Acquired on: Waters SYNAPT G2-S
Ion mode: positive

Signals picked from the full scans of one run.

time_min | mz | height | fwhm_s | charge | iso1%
20.89 | 706.1226 | 6.5e2 | 34 | - | -
20.89 | 516.5396 | 5.3e2 | 49 | - | -
20.89 | 794.7178 | 3.1e2 | 20 | - | -
20.95 | 522.5988 | 1.4e3 | 41 | 1 | 45
20.95 | 262.7580 | 6.3e2 | 189 | - | -
20.95 | 212.2009 | 5.0e2 | 86 | - | -
20.95 | 752.6321 | 4.4e2 | 45 | - | -
20.95 | 264.7544 | 4.3e2 | 29 | - | -
21.03 | 213.2403 | 4.5e2 | 78 | - | -
21.03 | 731.5227 | 3.9e2 | 15 | - | -
21.03 | 177.1284 | 3.7e2 | 29 | - | -
21.09 | 664.4433 | 5.8e2 | 34 | - | -
21.09 | 789.6341 | 5.6e2 | 143 | - | -
21.09 | 607.3936 | 5.5e2 | 29 | - | -
21.09 | 401.2664 | 5.5e2 | 57 | - | -
21.09 | 705.5010 | 4.3e2 | 41 | - | -
21.09 | 136.0618 | 3.9e2 | 44 | - | -
21.09 | 185.1651 | 3.4e2 | 29 | - | -
21.09 | 310.2204 | 3.1e2 | 29 | - | -
21.15 | 688.2081 | 8.8e2 | 37 | 1 | 69
21.15 | 693.4593 | 6.3e2 | 34 | - | -
21.15 | 503.3326 | 6.1e2 | 98 | - | -
21.15 | 250.1893 | 6.0e2 | 32 | - | -
21.15 | 776.5796 | 5.4e2 | 66 | - | -
21.15 | 227.2010 | 5.1e2 | 57 | - | -
21.23 | 844.6877 | 8.6e2 | 20 | - | -
21.23 | 290.2057 | 8.2e2 | 102 | - | -
21.23 | 629.3100 | 7.3e2 | 177 | - | -
21.23 | 564.3611 | 6.2e2 | 94 | - | -
21.23 | 328.2088 | 5.5e2 | 86 | - | -
21.23 | 759.5580 | 5.3e2 | 29 | - | -
21.23 | 175.1446 | 5.1e2 | 103 | - | -
21.23 | 665.4610 | 5.0e2 | 37 | - | -
21.23 | 457.2731 | 4.4e2 | 24 | - | -
21.23 | 389.2524 | 3.6e2 | 20 | - | -
21.29 | 614.1749 | 1.0e3 | 34 | - | -
21.29 | 476.3052 | 7.7e2 | 238 | - | -
21.29 | 262.1764 | 7.4e2 | 53 | - | -
21.29 | 349.3259 | 6.0e2 | 20 | - | -
21.29 | 266.1958 | 5.5e2 | 98 | - | -
